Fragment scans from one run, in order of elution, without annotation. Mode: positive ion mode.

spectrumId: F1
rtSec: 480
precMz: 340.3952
ions:
- [340.393, 100]
- [174.065, 22]
- [338.337, 21]
- [322.316, 16]
- [323.324, 14]
- [97.008, 14]
- [184.884, 13]
- [298.041, 12]
- [174.951, 10]
- [323.093, 7]

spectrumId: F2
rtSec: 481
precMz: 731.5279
ions:
- [731.525, 100]
- [178.087, 7]
- [244.838, 6]
- [729.996, 5]
- [465.316, 5]
- [377.953, 5]
- [531.355, 5]
- [259.140, 5]
- [728.483, 5]
- [382.893, 5]

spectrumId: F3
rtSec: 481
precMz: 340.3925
ions:
- [340.392, 100]
- [338.331, 12]
- [294.170, 7]
- [297.031, 7]
- [283.266, 7]
- [300.035, 6]

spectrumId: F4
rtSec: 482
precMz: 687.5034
ions:
- [687.501, 100]
- [228.120, 17]
- [117.089, 5]
- [186.089, 5]
- [685.146, 5]
- [684.555, 4]
- [238.105, 4]
- [415.247, 4]
- [400.170, 4]
- [198.872, 4]

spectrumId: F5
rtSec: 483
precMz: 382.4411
ions:
- [382.440, 100]
- [175.133, 10]
- [214.247, 8]
- [311.195, 7]
- [334.992, 7]
- [339.349, 7]
- [155.179, 6]
- [247.247, 6]
- [293.221, 5]

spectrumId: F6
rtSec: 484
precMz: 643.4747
ions:
- [643.475, 100]
- [389.154, 8]
- [243.117, 7]
- [338.224, 6]
- [412.307, 6]
- [641.426, 5]
- [437.225, 5]
- [641.954, 5]
- [391.312, 5]
- [341.213, 5]

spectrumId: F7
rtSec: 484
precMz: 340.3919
ions:
- [340.389, 100]
- [322.020, 11]
- [331.215, 7]
- [216.114, 6]
- [338.338, 3]
- [273.789, 2]

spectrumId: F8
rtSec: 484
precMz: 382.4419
ions:
- [382.440, 100]
- [180.083, 6]
- [346.261, 5]
- [215.236, 4]
- [192.908, 1]

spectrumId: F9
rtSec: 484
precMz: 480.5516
ions:
- [480.552, 100]
- [298.348, 11]
- [175.131, 8]
- [228.116, 8]
- [297.101, 8]
- [270.311, 7]
- [283.848, 7]
- [205.141, 7]
- [478.512, 7]
- [420.202, 7]

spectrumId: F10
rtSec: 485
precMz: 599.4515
ions:
- [599.447, 100]
- [191.148, 23]
- [285.277, 20]
- [233.172, 18]
- [103.076, 18]
- [569.307, 17]
- [202.023, 17]
- [597.908, 17]
- [335.727, 16]
- [267.201, 16]

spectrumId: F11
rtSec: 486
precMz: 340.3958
ions:
- [340.391, 100]
- [191.066, 5]
- [338.342, 2]

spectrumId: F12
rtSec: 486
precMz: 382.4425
ions:
- [380.415, 100]
- [336.888, 95]
- [200.130, 76]
- [109.099, 70]
- [155.140, 63]
- [343.817, 51]

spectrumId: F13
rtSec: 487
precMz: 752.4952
ions:
- [752.487, 100]
- [750.505, 12]
- [750.004, 7]
- [133.083, 5]
- [177.115, 5]
- [421.240, 4]
- [89.060, 4]
- [442.800, 3]
- [375.233, 3]
- [203.124, 3]

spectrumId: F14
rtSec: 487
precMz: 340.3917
ions:
- [340.395, 100]
- [196.856, 10]
- [111.117, 7]
- [97.101, 7]
- [169.162, 6]
- [338.342, 5]

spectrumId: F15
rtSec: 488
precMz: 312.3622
ions:
- [312.362, 100]
- [310.311, 9]
- [270.125, 4]

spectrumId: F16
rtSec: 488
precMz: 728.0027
ions:
- [177.110, 100]
- [725.540, 81]
- [394.202, 67]
- [145.078, 66]
- [399.992, 65]
- [314.290, 63]
- [241.243, 62]
- [726.044, 60]
- [273.239, 59]
- [463.251, 59]

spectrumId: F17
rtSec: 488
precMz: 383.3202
ions:
- [381.332, 100]
- [383.315, 92]
- [284.171, 40]
- [363.332, 34]
- [300.953, 25]
- [341.211, 20]
- [256.010, 10]
- [347.414, 10]
- [228.152, 8]

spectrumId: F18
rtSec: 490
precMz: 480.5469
ions:
- [480.546, 100]
- [478.535, 10]
- [423.315, 7]
- [228.117, 7]
- [353.183, 7]
- [460.340, 5]
- [424.339, 4]
- [326.881, 4]
- [443.986, 4]
- [267.089, 4]

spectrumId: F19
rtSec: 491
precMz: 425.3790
ions:
- [109.102, 100]
- [189.165, 73]
- [135.118, 71]
- [121.101, 70]
- [163.143, 69]
- [423.324, 67]
- [409.373, 65]
- [137.132, 61]
- [344.202, 60]
- [364.279, 58]

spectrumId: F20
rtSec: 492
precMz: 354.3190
ions:
- [354.316, 100]
- [331.300, 35]
- [313.290, 17]
- [332.304, 14]
- [115.058, 12]
- [129.073, 9]
- [113.079, 8]
- [336.304, 7]
- [314.290, 6]
- [162.883, 4]

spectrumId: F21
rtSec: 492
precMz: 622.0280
ions:
- [620.411, 100]
- [622.031, 40]
- [177.112, 25]
- [133.086, 17]
- [243.150, 14]
- [221.140, 9]
- [341.338, 7]
- [619.415, 7]
- [265.168, 7]
- [131.071, 6]

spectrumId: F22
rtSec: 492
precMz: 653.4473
ions:
- [650.901, 100]
- [212.140, 93]
- [650.403, 77]
- [89.058, 72]
- [252.159, 70]
- [265.174, 69]
- [484.374, 67]
- [395.230, 66]
- [169.189, 63]
- [157.083, 60]

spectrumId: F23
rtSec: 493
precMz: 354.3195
ions:
- [354.315, 100]
- [331.304, 40]
- [313.294, 13]
- [113.077, 11]
- [111.064, 8]
- [101.043, 7]
- [161.100, 6]
- [267.252, 6]
- [147.079, 6]
- [295.270, 6]

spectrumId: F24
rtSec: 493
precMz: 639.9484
ions:
- [639.941, 100]
- [177.111, 61]
- [133.086, 28]
- [637.483, 28]
- [89.061, 26]
- [631.436, 23]
- [630.014, 19]
- [377.204, 18]
- [388.780, 16]
- [632.933, 16]

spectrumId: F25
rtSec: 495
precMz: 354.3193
ions:
- [354.319, 100]
- [313.288, 33]
- [331.299, 33]
- [101.042, 17]
- [332.301, 11]
- [113.077, 10]
- [245.225, 8]
- [314.293, 8]
- [111.059, 7]
- [141.117, 6]

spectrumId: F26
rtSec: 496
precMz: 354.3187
ions:
- [354.315, 100]
- [331.300, 59]
- [332.306, 19]
- [99.062, 11]
- [313.292, 9]
- [336.305, 8]
- [113.079, 8]
- [140.089, 8]
- [333.300, 7]
- [101.040, 6]

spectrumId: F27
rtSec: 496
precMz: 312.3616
ions:
- [312.360, 100]
- [170.195, 11]
- [197.217, 10]
- [169.195, 10]
- [275.280, 9]
- [271.168, 9]
- [269.311, 9]
- [295.235, 6]
- [241.935, 4]

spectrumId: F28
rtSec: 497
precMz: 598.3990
ions:
- [598.395, 100]
- [228.122, 29]
- [595.900, 18]
- [595.481, 16]
- [178.994, 15]
- [333.190, 14]
- [227.207, 13]
- [554.877, 12]
- [568.392, 12]
- [239.994, 11]

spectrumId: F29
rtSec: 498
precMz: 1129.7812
ions:
- [1127.784, 100]
- [1086.762, 91]
- [554.395, 70]
- [597.113, 57]
- [375.209, 56]
- [1126.840, 53]
- [228.117, 46]
- [545.854, 43]
- [743.723, 42]
- [888.643, 39]

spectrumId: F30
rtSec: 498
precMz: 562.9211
ions:
- [532.349, 100]
- [89.057, 82]
- [298.346, 74]
- [310.307, 73]
- [186.084, 52]
- [177.110, 52]
- [295.068, 46]
- [421.242, 46]
- [265.177, 42]
- [419.224, 42]

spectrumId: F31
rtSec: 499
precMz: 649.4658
ions:
- [649.462, 100]
- [554.354, 7]
- [101.059, 6]
- [645.997, 3]
- [647.937, 3]
- [532.856, 3]
- [333.222, 3]
- [159.104, 3]
- [533.367, 2]
- [429.284, 2]

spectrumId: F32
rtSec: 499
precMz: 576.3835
ions:
- [576.389, 100]
- [228.118, 27]
- [133.084, 16]
- [574.625, 15]
- [535.306, 15]
- [298.347, 14]
- [532.378, 14]
- [574.486, 14]
- [385.918, 14]
- [135.173, 13]

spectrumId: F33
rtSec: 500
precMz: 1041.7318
ions:
- [1041.722, 100]
- [228.125, 6]
- [1039.875, 5]
- [1039.750, 4]
- [897.102, 4]
- [166.088, 4]
- [457.219, 4]
- [764.967, 4]
- [1037.751, 4]
- [193.125, 4]

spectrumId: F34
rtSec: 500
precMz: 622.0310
ions:
- [622.028, 100]
- [539.992, 15]
- [205.143, 14]
- [554.893, 13]
- [227.939, 12]
- [416.956, 11]
- [203.098, 11]
- [334.948, 10]
- [413.927, 9]
- [469.962, 9]

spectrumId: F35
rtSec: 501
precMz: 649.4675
ions:
- [649.461, 100]
- [563.345, 2]
- [548.607, 2]
- [387.240, 2]
- [271.144, 1]
- [617.514, 1]
- [578.373, 1]
- [157.126, 1]
- [624.732, 1]
- [241.148, 1]

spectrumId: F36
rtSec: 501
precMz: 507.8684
ions:
- [279.198, 100]
- [173.153, 96]
- [373.720, 96]
- [265.251, 81]
- [380.279, 81]
- [177.104, 76]
- [163.073, 75]
- [265.166, 75]
- [255.150, 73]
- [385.395, 70]

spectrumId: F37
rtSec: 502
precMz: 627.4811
ions:
- [261.221, 100]
- [319.259, 67]
- [627.482, 55]
- [410.345, 24]
- [262.233, 22]
- [233.176, 20]
- [259.202, 20]
- [163.145, 19]
- [262.211, 19]
- [136.081, 19]

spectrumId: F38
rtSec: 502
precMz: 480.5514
ions:
- [480.548, 100]
- [112.999, 5]
- [226.258, 5]
- [473.310, 5]
- [228.124, 4]
- [343.349, 4]
- [270.322, 4]
- [424.323, 4]
- [447.306, 4]
- [474.858, 3]

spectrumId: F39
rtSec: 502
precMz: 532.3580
ions:
- [532.351, 100]
- [488.844, 34]
- [299.839, 32]
- [264.959, 31]
- [371.191, 31]
- [215.184, 30]
- [101.059, 29]
- [394.756, 29]
- [191.015, 25]
- [298.360, 24]

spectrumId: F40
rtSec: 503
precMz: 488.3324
ions:
- [488.332, 100]
- [484.369, 14]
- [351.194, 13]
- [485.857, 13]
- [485.376, 12]
- [85.102, 12]
- [205.140, 12]
- [481.277, 9]
- [177.108, 9]
- [228.118, 8]

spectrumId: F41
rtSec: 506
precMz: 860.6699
ions:
- [860.666, 100]
- [228.114, 35]
- [177.117, 29]
- [336.200, 20]
- [265.168, 19]
- [815.587, 18]
- [155.104, 17]
- [428.997, 16]
- [697.923, 16]
- [301.199, 16]

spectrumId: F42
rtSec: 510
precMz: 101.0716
ions:
- [101.071, 100]
- [100.115, 37]

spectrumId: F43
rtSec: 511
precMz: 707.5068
ions:
- [707.506, 100]
- [621.394, 3]
- [313.201, 2]
- [705.510, 2]
- [329.192, 1]
- [314.204, 1]
- [175.128, 1]
- [197.112, 1]
- [704.539, 1]
- [228.127, 1]

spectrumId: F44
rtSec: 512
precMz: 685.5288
ions:
- [261.221, 100]
- [319.264, 27]
- [685.525, 16]
- [175.130, 13]
- [320.270, 11]
- [228.116, 9]
- [493.393, 8]
- [309.215, 7]
- [233.172, 7]
- [127.149, 7]

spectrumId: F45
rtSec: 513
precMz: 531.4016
ions:
- [173.154, 100]
- [117.091, 98]
- [349.274, 40]
- [175.131, 36]
- [206.903, 30]
- [233.170, 29]
- [118.094, 27]
- [99.079, 25]
- [115.082, 23]
- [383.266, 23]

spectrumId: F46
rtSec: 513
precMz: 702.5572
ions:
- [261.222, 100]
- [702.551, 59]
- [587.568, 45]
- [699.981, 39]
- [228.126, 34]
- [209.103, 29]
- [378.317, 26]
- [700.484, 25]
- [690.957, 25]
- [685.527, 24]

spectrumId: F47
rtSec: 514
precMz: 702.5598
ions:
- [319.266, 100]
- [261.222, 93]
- [700.474, 82]
- [173.081, 57]
- [291.136, 51]
- [228.123, 47]
- [262.217, 46]
- [619.421, 46]
- [191.178, 46]
- [101.097, 45]

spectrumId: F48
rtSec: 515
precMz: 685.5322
ions:
- [261.222, 100]
- [319.265, 81]
- [685.524, 68]
- [377.300, 39]
- [259.197, 35]
- [377.323, 33]
- [478.920, 28]
- [244.851, 25]
- [683.616, 23]
- [149.063, 23]

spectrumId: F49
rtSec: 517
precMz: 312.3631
ions:
- [85.100, 100]
- [270.784, 65]
- [96.926, 62]
- [198.858, 61]
- [255.233, 59]
- [228.159, 58]
- [310.313, 50]
- [82.946, 49]

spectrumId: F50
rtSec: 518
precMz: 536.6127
ions:
- [536.608, 100]
- [282.279, 7]
- [351.273, 5]
- [534.605, 5]
- [298.347, 5]
- [228.121, 5]
- [216.036, 4]
- [408.319, 4]
- [229.123, 4]
- [187.113, 3]

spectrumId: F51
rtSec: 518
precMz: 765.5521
ions:
- [765.545, 100]
- [228.125, 18]
- [762.589, 11]
- [539.282, 9]
- [173.155, 9]
- [99.083, 9]
- [523.057, 8]
- [349.286, 8]
- [331.164, 8]
- [545.363, 8]

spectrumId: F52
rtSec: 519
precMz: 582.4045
ions:
- [582.403, 100]
- [579.663, 9]
- [214.160, 6]
- [580.626, 6]
- [173.150, 5]
- [580.584, 5]
- [580.556, 4]
- [361.792, 4]
- [115.115, 4]
- [147.110, 3]

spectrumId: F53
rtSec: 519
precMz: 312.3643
ions:
- [312.361, 100]
- [228.122, 14]
- [310.341, 10]
- [96.912, 8]
- [195.039, 7]
- [254.211, 6]
- [286.161, 5]
- [310.312, 5]
- [207.171, 5]
- [256.216, 3]

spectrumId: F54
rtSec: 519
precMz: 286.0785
ions:
- [228.119, 100]
- [229.127, 43]
- [245.113, 19]
- [263.893, 14]
- [284.324, 13]
- [252.164, 9]

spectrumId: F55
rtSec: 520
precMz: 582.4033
ions:
- [582.400, 100]
- [173.156, 9]
- [115.110, 8]
- [579.670, 6]
- [214.150, 4]
- [580.670, 3]
- [421.942, 3]
- [347.288, 3]
- [533.288, 3]
- [81.030, 3]

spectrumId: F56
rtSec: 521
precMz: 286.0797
ions:
- [228.120, 100]
- [88.076, 15]
- [100.075, 14]
- [229.120, 14]
- [228.086, 13]
- [238.877, 9]
- [284.317, 8]
- [192.898, 4]

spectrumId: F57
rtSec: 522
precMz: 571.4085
ions:
- [173.152, 100]
- [214.153, 73]
- [228.123, 68]
- [115.112, 48]
- [175.131, 38]
- [117.094, 33]
- [231.193, 33]
- [272.197, 31]
- [568.629, 29]
- [233.173, 29]

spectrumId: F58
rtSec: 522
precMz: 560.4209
ions:
- [173.155, 100]
- [233.175, 95]
- [175.134, 81]
- [115.112, 61]
- [117.091, 54]
- [115.075, 35]
- [291.213, 35]
- [350.257, 33]
- [175.161, 33]
- [231.155, 33]

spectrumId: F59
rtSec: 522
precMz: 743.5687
ions:
- [261.218, 100]
- [319.266, 67]
- [320.274, 21]
- [743.572, 18]
- [127.145, 18]
- [377.297, 17]
- [309.209, 17]
- [262.228, 13]
- [730.211, 12]
- [349.240, 11]

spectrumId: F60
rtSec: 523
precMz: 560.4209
ions:
- [175.131, 100]
- [117.091, 94]
- [115.111, 62]
- [173.153, 60]
- [228.117, 21]
- [234.181, 17]
- [116.115, 16]
- [176.136, 16]
- [558.408, 15]
- [233.173, 15]

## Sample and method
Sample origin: Homo sapiens
Acquired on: maXis
Preparation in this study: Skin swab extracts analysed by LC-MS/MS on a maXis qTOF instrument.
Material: skin swab extract
Title: skin swabs
Keywords: skin swabs, lesions
